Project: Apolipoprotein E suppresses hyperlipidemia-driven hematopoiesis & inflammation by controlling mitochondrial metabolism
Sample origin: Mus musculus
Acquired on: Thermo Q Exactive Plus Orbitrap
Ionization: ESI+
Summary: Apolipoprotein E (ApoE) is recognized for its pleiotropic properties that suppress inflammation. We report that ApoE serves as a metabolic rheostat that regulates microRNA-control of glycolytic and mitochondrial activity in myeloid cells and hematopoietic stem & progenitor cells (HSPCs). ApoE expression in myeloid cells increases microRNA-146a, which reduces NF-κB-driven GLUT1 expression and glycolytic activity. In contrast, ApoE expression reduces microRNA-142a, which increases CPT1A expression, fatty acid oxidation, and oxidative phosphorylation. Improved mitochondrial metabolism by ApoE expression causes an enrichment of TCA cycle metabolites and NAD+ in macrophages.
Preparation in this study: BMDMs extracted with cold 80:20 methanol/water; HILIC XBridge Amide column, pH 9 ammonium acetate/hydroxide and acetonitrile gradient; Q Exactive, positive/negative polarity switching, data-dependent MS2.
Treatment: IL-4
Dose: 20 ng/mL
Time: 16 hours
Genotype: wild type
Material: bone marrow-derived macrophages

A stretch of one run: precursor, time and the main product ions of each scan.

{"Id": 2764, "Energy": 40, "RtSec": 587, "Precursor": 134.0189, "peak_list": [[134.0186,100],[115.2074,19],[114.7550,19],[77.1688,18],[83.7330,17],[97.0944,17],[109.5490,17],[73.4164,17],[79.5540,17],[75.2300,17],[55.2813,16]]}

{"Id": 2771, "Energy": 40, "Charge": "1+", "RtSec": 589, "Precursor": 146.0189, "peak_list": [[104.9923,100],[102.4986,8],[51.6028,8],[105.5967,8],[86.3588,8],[53.5970,7],[91.3527,7],[76.5146,7],[63.2065,6],[50.0885,6]]}

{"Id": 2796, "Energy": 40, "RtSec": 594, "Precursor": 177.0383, "peak_list": [[136.0483,100],[135.0227,17],[134.0190,13],[86.9930,7],[62.9820,3],[159.0334,3],[87.9900,2],[122.0059,2],[54.9757,2],[85.9842,1]]}

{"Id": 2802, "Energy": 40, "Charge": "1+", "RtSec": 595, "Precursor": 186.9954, "peak_list": [[104.9924,100],[129.1025,4],[100.6785,3],[113.2197,3],[70.5439,3],[102.0326,3],[61.8393,3],[66.5247,3],[58.2649,3]]}

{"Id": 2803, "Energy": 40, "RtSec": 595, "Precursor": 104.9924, "peak_list": [[64.0159,100],[66.8075,62],[89.8938,59],[103.2637,51],[55.7100,50],[66.5000,49]]}

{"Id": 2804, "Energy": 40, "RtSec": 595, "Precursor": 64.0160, "peak_list": [[60.7344,100],[59.2003,85],[58.8130,79],[57.4145,78],[53.8940,77],[52.2203,75],[51.9552,71],[52.1735,71],[56.2018,68],[51.5062,68],[61.1724,66],[51.4657,65],[60.7376,65],[51.2419,65]]}

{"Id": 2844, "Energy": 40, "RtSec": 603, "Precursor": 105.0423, "peak_list": [[64.0159,100],[82.2309,60],[54.5626,58],[76.5510,53]]}

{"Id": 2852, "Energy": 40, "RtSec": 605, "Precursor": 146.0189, "peak_list": [[104.9923,100],[141.3625,8],[110.1657,7],[66.1379,7],[72.4918,7],[102.3314,7],[124.5767,7],[91.2227,6],[54.6786,6],[56.4214,5],[50.8593,5]]}

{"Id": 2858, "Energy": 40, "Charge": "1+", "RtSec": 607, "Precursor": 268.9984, "peak_list": [[104.9924,100],[61.5318,1]]}

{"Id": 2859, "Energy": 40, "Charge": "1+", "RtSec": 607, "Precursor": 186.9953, "peak_list": [[104.9925,100],[72.6221,4],[73.2223,4],[154.6477,4],[67.3737,3]]}

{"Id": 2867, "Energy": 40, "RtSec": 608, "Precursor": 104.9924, "peak_list": [[64.0160,100],[82.8675,58]]}

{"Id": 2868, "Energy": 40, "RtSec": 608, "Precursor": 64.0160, "peak_list": [[59.1419,100]]}

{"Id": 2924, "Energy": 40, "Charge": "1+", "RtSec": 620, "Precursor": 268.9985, "peak_list": [[104.9924,100],[134.7829,1],[93.8524,1],[66.4266,1],[103.3222,1],[89.8663,1]]}

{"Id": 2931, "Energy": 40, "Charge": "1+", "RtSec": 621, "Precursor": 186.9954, "peak_list": [[104.9924,100],[131.5016,5],[73.2597,4],[169.1252,4],[67.2966,4],[169.2749,4],[65.6583,4]]}

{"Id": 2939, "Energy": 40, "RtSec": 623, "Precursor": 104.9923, "peak_list": [[97.5389,100],[91.5324,99],[57.7661,87],[50.8834,81]]}

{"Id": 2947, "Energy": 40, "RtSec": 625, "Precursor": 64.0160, "peak_list": [[50.7572,100],[51.9976,94]]}

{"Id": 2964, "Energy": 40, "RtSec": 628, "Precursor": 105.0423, "peak_list": [[64.0161,100],[73.6056,40],[99.9538,32],[103.3494,30],[58.8124,28]]}

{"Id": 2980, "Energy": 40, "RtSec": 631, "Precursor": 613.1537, "peak_list": [[104.9924,100],[120.9664,91],[104.1071,48],[186.9955,46],[221.0187,39],[191.0405,32],[202.9696,32],[120.0031,13],[105.1105,11],[198.9741,11],[222.0222,11],[280.0928,11],[128.9535,8],[281.0962,7]]}

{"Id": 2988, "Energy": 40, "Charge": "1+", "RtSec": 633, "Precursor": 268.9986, "peak_list": [[104.9924,100],[223.7027,1],[183.6402,1],[73.1604,1],[223.7245,1]]}

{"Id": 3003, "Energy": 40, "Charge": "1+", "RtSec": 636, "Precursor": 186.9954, "peak_list": [[104.9924,100],[114.6382,4],[81.9017,3],[59.7587,3],[79.8327,3]]}

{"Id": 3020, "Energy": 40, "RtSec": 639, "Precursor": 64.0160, "peak_list": [[53.0556,100],[61.6521,86],[57.7541,85]]}

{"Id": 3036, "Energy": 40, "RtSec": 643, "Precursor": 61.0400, "peak_list": [[61.0399,100],[56.8850,24],[52.4416,22]]}

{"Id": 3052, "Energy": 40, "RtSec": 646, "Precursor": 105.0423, "peak_list": [[64.0159,100],[82.5231,59],[70.5626,53]]}

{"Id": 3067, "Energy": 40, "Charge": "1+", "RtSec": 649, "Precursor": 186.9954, "peak_list": [[104.9924,100],[167.1523,4],[98.3932,4],[60.2874,3],[54.5072,3],[54.5103,3]]}

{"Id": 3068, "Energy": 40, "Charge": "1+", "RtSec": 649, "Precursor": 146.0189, "peak_list": [[104.9923,100],[77.7405,7],[129.8511,7],[101.7616,6],[52.8066,6],[73.0362,6],[62.7536,6],[57.4870,5]]}

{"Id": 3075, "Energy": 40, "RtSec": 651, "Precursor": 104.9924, "peak_list": [[64.0160,100],[79.9847,91],[52.1971,74]]}

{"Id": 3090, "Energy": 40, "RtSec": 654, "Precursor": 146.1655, "peak_list": [[104.9923,100],[80.4046,4],[111.2500,4],[63.9197,4],[54.8388,3]]}

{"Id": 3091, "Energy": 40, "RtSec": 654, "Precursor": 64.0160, "peak_list": [[61.7477,100],[56.0715,98],[61.1234,92],[58.9577,90],[53.4528,89],[53.8559,83]]}

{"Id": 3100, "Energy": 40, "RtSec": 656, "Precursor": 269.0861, "peak_list": [[104.9924,100]]}

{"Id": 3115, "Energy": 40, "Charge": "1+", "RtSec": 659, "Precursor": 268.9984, "peak_list": [[104.9924,100],[144.4273,1],[148.8032,1],[200.4262,1],[174.4023,1],[72.1911,1]]}

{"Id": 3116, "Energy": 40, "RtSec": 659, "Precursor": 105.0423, "peak_list": [[64.0159,100],[89.7204,76],[78.6596,68],[83.0760,62]]}

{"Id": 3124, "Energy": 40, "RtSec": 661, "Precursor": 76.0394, "peak_list": [[73.6965,100],[52.6794,95],[53.5910,85]]}

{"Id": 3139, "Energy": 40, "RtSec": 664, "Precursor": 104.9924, "peak_list": [[64.0158,100],[62.9852,72],[92.5629,72],[63.8819,60]]}

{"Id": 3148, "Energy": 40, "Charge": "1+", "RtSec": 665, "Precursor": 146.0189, "peak_list": [[104.9923,100],[121.3997,9],[89.8411,8],[69.0732,8],[103.1531,8]]}

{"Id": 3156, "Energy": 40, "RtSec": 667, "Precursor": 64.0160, "peak_list": [[57.0389,100],[60.7044,92],[52.6522,80]]}

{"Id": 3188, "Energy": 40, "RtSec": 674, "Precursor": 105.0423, "peak_list": [[64.0159,100],[60.8730,54],[66.7100,51]]}

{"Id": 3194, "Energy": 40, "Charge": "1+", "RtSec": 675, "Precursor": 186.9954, "peak_list": [[104.9924,100],[91.8518,5],[105.6957,4],[133.9330,4],[129.5712,4],[106.7251,3],[92.9052,3],[91.7957,3]]}

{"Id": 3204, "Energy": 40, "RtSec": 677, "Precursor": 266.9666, "peak_list": [[134.7352,100],[186.5292,96],[244.5190,89],[226.6019,89],[80.3248,85],[76.9950,84],[73.8270,78]]}

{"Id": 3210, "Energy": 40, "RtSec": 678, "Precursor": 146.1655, "peak_list": [[104.9924,100],[96.4579,7],[101.7125,6],[57.2242,6],[71.1075,6],[90.2449,6],[54.8229,5],[57.1388,5],[61.1623,5],[65.8415,5],[63.6988,5]]}

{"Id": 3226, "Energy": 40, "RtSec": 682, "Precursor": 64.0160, "peak_list": [[59.3409,100],[56.0454,95]]}

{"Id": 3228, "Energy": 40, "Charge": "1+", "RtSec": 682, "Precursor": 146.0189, "peak_list": [[104.9924,100],[82.9983,9],[67.9716,8],[56.9366,6]]}

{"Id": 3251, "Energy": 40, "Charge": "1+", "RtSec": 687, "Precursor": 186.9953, "peak_list": [[104.9924,100],[142.3200,5]]}

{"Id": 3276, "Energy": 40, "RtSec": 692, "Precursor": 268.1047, "peak_list": [[104.9924,100],[136.0620,58],[62.9820,32]]}

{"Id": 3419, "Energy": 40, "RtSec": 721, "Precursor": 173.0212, "peak_list": [[86.0965,100],[98.9842,51],[130.0864,30],[131.1180,27],[112.0757,16],[132.1020,11],[78.9557,5],[88.0760,4],[86.0602,3],[156.1390,2],[69.0700,2],[57.0340,2],[78.9395,1],[58.0655,1]]}

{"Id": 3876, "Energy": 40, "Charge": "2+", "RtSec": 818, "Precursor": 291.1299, "peak_list": [[116.0707,100],[70.0652,86],[88.0393,39],[176.0668,38],[159.0767,30],[115.0868,26],[134.0450,20],[246.1089,20],[186.9167,19],[158.0562,19],[131.0453,18],[125.0709,17],[291.1293,15],[158.0925,14]]}

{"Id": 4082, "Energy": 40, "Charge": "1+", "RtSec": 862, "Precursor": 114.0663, "peak_list": [[114.0663,100],[86.0713,14]]}

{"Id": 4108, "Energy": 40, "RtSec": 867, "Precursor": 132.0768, "peak_list": [[86.0965,100],[69.0700,6],[90.0548,3],[132.0770,2],[70.0654,2]]}

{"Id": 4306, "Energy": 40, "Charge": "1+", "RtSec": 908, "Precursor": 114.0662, "peak_list": [[114.0663,100],[86.0713,14]]}

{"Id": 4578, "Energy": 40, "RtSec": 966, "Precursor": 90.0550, "peak_list": [[72.0808,100],[90.0550,47]]}

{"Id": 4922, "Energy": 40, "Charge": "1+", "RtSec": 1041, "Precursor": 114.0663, "peak_list": [[114.0663,100],[86.0714,14]]}
